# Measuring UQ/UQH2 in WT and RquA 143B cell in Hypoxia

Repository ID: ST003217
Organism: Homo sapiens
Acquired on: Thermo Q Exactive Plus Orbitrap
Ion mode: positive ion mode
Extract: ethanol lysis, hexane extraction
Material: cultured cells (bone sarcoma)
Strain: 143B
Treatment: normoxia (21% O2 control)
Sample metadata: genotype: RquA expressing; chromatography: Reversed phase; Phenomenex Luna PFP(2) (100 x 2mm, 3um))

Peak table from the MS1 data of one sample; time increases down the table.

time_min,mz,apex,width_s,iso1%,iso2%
0.98,928.501,4.0e4,2,-,-
0.98,634.413,1.6e5,3,41,-
0.98,804.547,7.5e4,8,-,-
0.99,647.456,1.6e5,1,-,-
0.99,680.496,7.4e4,6,-,-
0.99,741.531,6.7e4,1,-,-
0.99,760.813,1.5e5,1,-,-
0.99,723.600,4.8e4,13,-,-
1.00,851.497,4.8e4,4,-,-
1.00,797.053,4.0e4,2,-,-
1.01,662.514,1.2e5,18,-,-
1.01,765.569,8.3e4,5,-,-
1.01,830.565,6.3e4,6,-,-
1.01,767.033,4.8e4,2,48,-
1.01,785.073,4.7e4,1,-,-
1.01,850.468,9.1e4,4,-,-
1.01,843.687,8.5e4,1,-,-
1.01,629.545,7.5e4,25,-,-
1.01,717.562,7.0e4,10,-,-
1.01,846.645,6.8e4,3,-,-
1.01,760.054,6.5e4,1,-,-
1.01,741.540,6.3e4,1,-,-
1.01,849.653,5.7e4,6,-,-
1.01,877.519,5.7e4,3,56,-
1.01,786.300,1.6e5,47,-,-
1.01,801.675,1.3e5,3,-,-
1.01,636.497,1.3e5,18,-,-
1.01,760.218,1.1e5,41,-,-
1.01,665.537,5.5e4,1,-,-
1.01,814.067,4.8e4,1,-,-
1.01,804.678,4.6e4,2,-,-
1.01,734.300,4.5e4,3,-,-
1.01,791.544,1.2e5,27,-,-
1.01,888.544,8.0e4,3,-,-
1.01,750.652,7.7e4,2,-,-
1.01,876.520,5.6e4,1,-,-
1.01,885.550,4.6e4,2,-,-
1.01,805.038,4.1e4,2,-,-
1.01,773.056,4.0e4,3,-,-
1.02,862.506,6.4e4,4,-,-
1.02,870.551,5.2e4,4,62,-
1.02,785.080,5.0e4,1,-,-
1.02,664.457,1.8e5,2,-,-
1.02,647.458,1.6e5,1,51,-
1.03,633.639,4.6e4,8,-,-
1.03,887.550,1.3e5,1,-,-
1.03,689.530,1.0e5,5,-,-
1.03,792.034,6.2e4,4,-,-
1.03,868.492,4.7e4,4,-,-
1.03,728.548,9.3e4,9,-,-
1.03,605.545,9.2e4,14,-,-
1.03,827.678,6.4e4,12,-,-
1.03,767.044,4.9e4,3,-,-
1.03,701.525,4.1e4,1,-,-
1.03,694.553,1.1e5,6,-,-
1.03,828.542,5.2e4,6,-,-
1.03,877.520,4.9e4,2,-,-
1.03,789.039,4.6e4,1,-,-
1.04,850.488,6.7e4,1,-,-
1.04,701.531,4.5e4,5,-,-
1.04,869.685,4.0e4,3,-,-
1.04,805.042,4.0e4,3,-,-
1.04,760.140,4.5e4,13,-,-
1.04,888.536,7.9e4,2,-,-
1.04,765.577,7.6e4,2,-,-
1.04,804.552,6.9e4,7,-,-
1.04,741.533,7.1e4,2,-,-
1.04,794.067,4.8e4,1,-,-
1.04,830.691,4.3e4,1,-,-
1.04,768.431,4.2e4,3,-,-
1.05,876.535,6.2e4,1,-,-
1.05,843.685,7.5e4,2,-,-
1.05,853.678,4.4e4,7,-,-
1.05,601.468,4.5e4,1,-,-
1.05,665.545,8.3e4,1,-,-
1.05,806.066,4.2e4,2,-,-
1.06,605.544,9.9e4,3,-,-
1.06,680.500,5.5e4,10,-,-
1.06,883.602,4.9e4,4,-,-
1.06,828.541,4.7e4,3,-,-
1.06,648.459,4.7e4,1,-,-
1.06,708.557,5.8e4,8,-,-
1.06,905.596,5.4e4,14,-,-
1.06,876.519,5.0e4,2,-,-
1.06,862.504,4.0e4,1,-,-
1.06,839.643,1.1e5,19,-,-
1.06,761.216,7.7e4,32,-,-
1.07,882.601,8.7e4,23,-,-
1.07,850.495,6.5e4,3,-,-
1.07,817.708,1.8e5,2,-,-
1.07,601.474,6.5e4,0,-,-
1.07,828.549,5.1e4,3,-,-
1.07,829.548,4.6e4,1,-,-
1.07,814.071,4.5e4,1,-,-
1.07,804.679,4.1e4,3,-,-
1.07,835.610,1.1e5,27,-,-
1.07,843.687,7.7e4,2,-,-
1.08,802.062,5.8e4,7,-,-
1.08,801.673,1.4e5,2,-,-
1.08,828.677,6.1e4,2,-,-
1.08,841.699,5.8e4,3,-,-
1.08,870.548,5.7e4,15,-,-
1.08,795.061,4.6e4,3,-,-
1.08,601.462,8.7e4,1,-,-
1.08,863.661,8.3e4,7,-,-
1.08,862.494,4.0e4,3,-,-
1.08,781.048,4.5e4,3,-,-
1.09,853.679,4.3e4,6,-,-
1.09,902.557,4.3e4,2,-,-
1.09,768.433,4.2e4,5,-,-
1.09,784.041,4.2e4,4,-,-
1.09,877.525,3.9e4,1,-,-
1.10,787.371,8.1e4,6,-,-
1.10,772.063,5.8e4,2,58,-
1.10,767.039,4.6e4,3,-,-
1.10,829.691,7.0e4,61,-,-
1.10,851.497,4.6e4,3,-,-
1.10,868.491,4.4e4,2,-,-
1.10,828.686,6.4e4,3,-,-
1.10,885.548,4.1e4,2,-,-
1.10,734.301,4.1e4,2,-,-
1.10,801.679,1.2e5,2,-,-
1.10,601.472,5.1e4,1,-,-
1.10,890.675,4.2e4,9,-,-
1.11,694.547,9.6e4,1,-,-
1.11,843.665,7.9e4,1,-,-
1.11,632.635,1.7e5,1,48,-
1.11,631.624,4.8e4,2,-,-
1.11,792.040,4.2e4,4,-,-
1.12,831.567,4.0e4,1,-,-
1.12,850.494,6.2e4,10,69,-
1.12,902.562,4.2e4,1,-,-
1.13,694.559,8.7e4,1,-,-
1.13,888.554,6.0e4,3,-,-
1.13,787.487,1.0e5,37,-,-
1.13,804.542,6.5e4,5,-,-
1.13,846.643,4.9e4,5,-,-
1.13,806.068,4.4e4,3,-,-
1.13,694.544,8.8e4,2,-,-
1.14,841.702,5.7e4,1,-,-
1.14,865.653,9.1e4,17,-,-
1.14,828.673,5.4e4,1,-,-
1.14,892.680,4.6e4,9,-,-
1.14,791.628,9.3e4,5,-,-
1.14,890.672,4.5e4,1,-,-
1.14,871.549,4.1e4,1,-,-
1.15,844.534,7.9e4,3,-,-
1.15,620.437,1.4e5,0,-,-
1.15,630.622,1.4e5,0,-,-
1.15,601.523,6.6e4,0,-,-
1.15,765.565,9.1e4,4,-,-
1.15,828.690,6.9e4,1,-,-
1.15,760.958,6.4e4,1,-,-
1.15,804.681,4.3e4,3,-,-
1.15,759.044,4.1e4,3,-,-
1.15,750.524,2.0e5,2,-,-
1.15,863.662,8.1e4,3,-,-
1.15,876.539,6.8e4,3,-,-
1.15,786.050,4.6e4,1,-,-
1.16,845.528,5.2e4,2,-,-
1.16,828.674,5.3e4,3,-,-
1.16,878.513,4.0e4,6,-,-
1.17,647.458,1.9e5,0,43,-
1.17,794.065,4.2e4,2,-,-
1.17,843.682,8.2e4,1,-,-
1.17,841.701,6.1e4,2,-,-
1.17,767.041,4.7e4,4,-,-
1.17,846.650,4.4e4,4,-,-
1.17,765.575,7.8e4,1,-,-
1.17,827.680,6.5e4,5,-,-
1.18,750.545,1.9e5,6,-,-
1.18,804.677,4.7e4,4,-,-
1.18,868.495,4.2e4,5,-,-
1.18,787.303,7.9e4,38,-,-
1.18,841.719,8.0e4,2,-,-
1.19,828.540,5.5e4,2,-,-
1.19,804.554,5.7e4,4,-,-
1.19,789.048,4.2e4,2,-,-
1.19,852.678,9.0e4,51,-,-
1.19,877.524,4.4e4,1,-,-
1.20,750.647,9.2e4,10,-,-
1.20,846.637,4.3e4,1,-,-
1.20,647.458,1.2e5,2,-,-
1.21,620.437,1.7e5,0,-,-
1.21,845.522,4.2e4,1,-,-
1.21,828.692,6.0e4,1,-,-
1.21,767.040,4.0e4,2,-,-
1.21,841.700,7.1e4,2,-,-
1.22,780.050,8.9e4,8,-,-
1.22,892.674,7.7e4,4,-,-
1.22,791.637,7.2e4,4,-,-
1.22,761.040,5.0e4,24,-,-
1.22,741.540,7.1e4,2,-,-
1.22,804.557,5.3e4,2,-,-
1.22,734.301,4.4e4,4,-,-
1.22,880.593,4.2e4,1,-,-
1.22,841.721,7.4e4,1,-,-
1.22,828.677,6.5e4,2,-,-
1.23,743.570,7.8e4,9,-,-
1.23,760.059,5.2e4,10,-,-
1.23,760.958,7.1e4,9,-,-
1.23,828.532,6.1e4,1,-,-
1.23,801.673,1.4e5,12,-,-
1.23,863.661,8.7e4,3,-,-
1.23,849.654,8.0e4,16,-,-
1.23,846.638,5.0e4,1,74,-
1.24,857.581,5.0e4,4,-,-
1.24,845.535,4.8e4,7,-,-
1.24,806.066,4.0e4,2,-,-
1.24,610.592,7.7e4,3,-,-
1.24,829.548,5.1e4,1,-,-
1.25,848.654,1.3e5,2,-,-
1.25,765.563,1.0e5,7,-,-
1.25,841.722,7.4e4,2,-,-
1.26,651.534,4.7e4,5,-,-
1.26,767.040,4.3e4,5,-,-
1.26,848.667,1.2e5,42,-,-
1.27,888.544,5.4e4,2,-,-
1.27,829.545,4.6e4,1,-,-
1.27,794.061,4.0e4,2,76,-
1.27,784.038,4.0e4,1,-,-
1.27,839.641,1.4e5,65,-,-
1.27,801.669,1.3e5,1,-,-
1.27,750.541,1.8e5,15,-,-
1.27,741.535,9.0e4,15,-,-
1.27,734.300,4.3e4,4,-,-
1.27,785.066,4.8e4,3,-,-
1.28,846.646,4.4e4,2,-,-
1.28,850.515,3.9e4,1,-,-
1.28,804.571,7.2e4,4,-,-
1.29,828.676,6.9e4,5,-,-
1.29,739.545,4.4e4,5,-,-
1.29,902.564,5.5e4,4,-,-
1.29,850.497,4.9e4,2,-,-
1.29,840.666,9.0e4,1,-,-
1.30,694.550,8.3e4,5,-,-
1.30,828.550,5.6e4,7,-,-
1.30,806.067,3.9e4,2,-,-
1.30,828.533,7.0e4,1,-,-
1.31,840.660,1.2e5,64,-,-
1.31,876.541,5.8e4,5,-,-
1.31,755.558,6.6e4,16,-,-
1.31,828.693,6.7e4,1,-,-
1.31,888.552,6.0e4,5,-,-
1.32,801.667,1.5e5,2,-,-
1.32,844.537,7.6e4,3,-,-
1.32,850.493,5.4e4,3,-,-
1.32,781.051,4.1e4,5,-,-
1.32,841.701,5.2e4,1,-,-
1.32,772.071,4.1e4,1,-,-
1.32,760.142,4.1e4,2,-,-
1.32,785.078,4.0e4,2,-,-
1.33,902.558,3.9e4,2,-,-
1.33,680.492,6.2e4,4,69,-
1.34,828.537,7.2e4,1,-,-
1.34,791.628,8.3e4,8,-,-
1.34,828.688,6.9e4,1,-,-
1.34,817.711,2.0e5,17,-,-
1.34,883.602,5.2e4,18,-,-
1.34,814.067,4.7e4,1,-,-
1.35,743.574,7.6e4,3,-,-
1.35,845.530,4.6e4,2,-,-
1.35,886.520,1.2e5,19,-,-
1.35,843.689,8.6e4,2,-,-
1.35,650.441,6.8e4,6,-,-
1.35,905.595,4.7e4,11,-,-
1.35,794.060,4.0e4,2,-,-
1.35,841.721,8.5e4,1,-,-
1.36,887.550,1.0e5,18,-,-
1.36,857.583,4.0e4,1,-,-
1.36,725.534,6.3e4,18,-,-
1.36,793.063,7.1e4,8,-,-
1.36,738.541,9.1e4,8,-,-
1.36,828.543,8.1e4,2,-,-
1.36,760.958,7.4e4,4,-,-
1.36,734.300,4.2e4,2,-,-
1.36,894.691,4.0e4,5,-,-
1.37,610.592,8.1e4,3,-,-
1.37,870.550,5.4e4,18,-,-
1.37,888.555,5.2e4,1,-,-
1.37,844.531,8.8e4,15,-,-
1.37,694.555,8.5e4,8,-,-
1.37,743.565,7.2e4,2,-,-
1.38,850.493,5.4e4,2,-,-
1.38,662.524,4.3e4,1,-,-
1.38,781.045,4.0e4,2,-,-
1.38,902.563,4.0e4,2,-,-
1.38,845.529,4.3e4,2,-,-
1.39,801.677,1.2e5,1,-,-
1.39,853.680,4.5e4,12,-,-
1.39,826.675,1.3e5,44,-,-
1.39,605.542,1.1e5,54,-,-
1.39,788.051,8.9e4,4,-,-
1.39,841.701,6.5e4,3,-,-
1.39,729.547,4.0e4,3,-,-
1.39,636.492,7.1e4,3,-,-
1.39,760.057,4.3e4,2,-,-
1.40,785.070,4.0e4,2,-,-
1.40,858.598,4.1e4,2,-,-
1.40,654.557,5.5e4,4,-,-
1.40,846.643,6.0e4,10,-,-
1.41,672.526,1.9e5,3,38,21
1.41,780.049,7.7e4,11,-,-
1.41,616.634,6.9e4,1,-,-
1.42,890.677,4.1e4,2,-,-
1.42,850.494,4.7e4,1,-,-
1.42,865.654,7.6e4,3,-,-
1.42,902.558,4.0e4,3,-,-
1.42,772.057,4.7e4,1,70,-
1.43,801.670,1.5e5,8,-,-
1.43,751.539,7.8e4,1,-,-
1.43,852.690,6.7e4,1,-,-
1.43,760.061,4.1e4,10,-,-
1.43,785.065,4.5e4,2,-,-
1.43,883.601,4.4e4,4,-,-
1.43,647.456,1.8e5,1,57,-
1.43,828.536,1.0e5,4,-,-
1.44,630.621,1.8e5,1,43,-
1.44,620.435,1.2e5,1,-,-
1.44,601.521,1.0e5,0,-,-
1.44,615.625,1.9e5,1,-,-
1.44,888.545,4.9e4,4,-,-
1.44,892.681,4.2e4,6,-,-
1.44,863.652,1.2e5,36,-,-
1.44,751.540,7.5e4,2,-,-
1.44,653.551,6.8e4,7,-,-
1.44,804.554,5.6e4,7,-,-
1.45,788.050,5.7e4,3,-,-
1.45,890.676,4.1e4,4,-,-
1.46,743.571,7.7e4,16,-,-
1.46,734.300,4.6e4,1,-,-
1.46,806.069,3.9e4,2,-,-
1.46,787.372,7.2e4,3,-,-
1.46,841.704,6.0e4,1,-,-
1.46,829.697,5.6e4,1,-,-
1.46,804.542,6.2e4,1,-,-
1.46,676.452,4.6e4,5,-,-
1.46,781.053,4.0e4,1,-,-
1.47,845.535,5.4e4,3,-,-
1.47,680.494,4.2e4,3,-,-
1.47,888.552,5.7e4,8,-,-
1.47,876.541,5.0e4,2,-,-
1.47,843.689,8.0e4,3,-,-
1.47,760.958,6.6e4,1,-,-
1.48,869.683,4.0e4,12,-,-
1.48,828.533,1.0e5,3,-,-
1.48,729.548,4.0e4,4,-,-
1.48,651.535,4.0e4,13,-,-
1.48,804.676,4.6e4,3,-,-
1.48,828.542,1.1e5,1,-,-
1.48,741.540,7.6e4,2,-,-
1.48,885.550,4.0e4,2,-,-
1.48,791.624,7.7e4,4,-,-
1.49,647.457,1.3e5,1,40,-
1.49,680.486,6.9e4,1,-,-
1.50,802.062,4.5e4,5,-,-
1.50,645.547,4.1e4,2,-,-
1.50,892.681,4.4e4,4,-,-
1.50,738.549,6.2e4,2,-,-
1.50,801.671,1.6e5,5,-,-
1.50,714.540,1.4e5,34,-,-
1.50,751.539,7.3e4,3,-,-
1.50,694.564,6.9e4,1,-,-
1.50,772.063,5.0e4,6,-,-
1.50,849.648,4.4e4,1,-,-
1.50,734.300,4.1e4,1,-,-
1.51,629.543,5.9e4,1,-,-
1.51,728.553,7.0e4,1,-,-
1.51,600.607,5.3e4,2,-,-
1.51,804.676,3.9e4,1,-,-
1.51,666.537,6.0e4,21,-,-
1.51,841.724,7.2e4,4,-,-
1.51,738.555,5.4e4,0,-,-
1.52,804.541,6.0e4,1,-,-
1.53,844.522,7.0e4,1,70,-
1.53,728.549,8.1e4,9,-,-
1.53,858.599,6.9e4,8,-,-
1.53,793.062,5.8e4,4,-,-
1.53,765.561,1.3e5,26,-,-
1.53,868.676,7.7e4,33,-,-
1.54,863.648,1.1e5,1,-,-
1.54,902.563,4.6e4,9,-,-
1.54,791.622,7.8e4,1,-,-
1.54,801.667,1.6e5,24,-,-
1.54,741.536,7.2e4,2,-,-
1.54,738.551,5.8e4,7,49,-
1.54,846.641,5.6e4,6,-,-
1.54,788.049,7.2e4,4,-,-
1.54,804.555,6.3e4,5,-,-
1.54,780.052,5.2e4,8,-,-
1.54,845.521,4.0e4,1,-,-
1.55,828.677,6.5e4,39,-,-
1.55,741.545,8.1e4,1,-,-
1.55,801.054,6.3e4,11,-,-
1.55,853.678,4.2e4,2,-,-
1.55,604.533,1.9e5,44,-,-
1.55,894.692,4.0e4,1,-,-
1.56,841.727,7.0e4,1,-,-
1.56,869.684,3.9e4,4,-,-
1.56,728.538,7.8e4,1,-,-
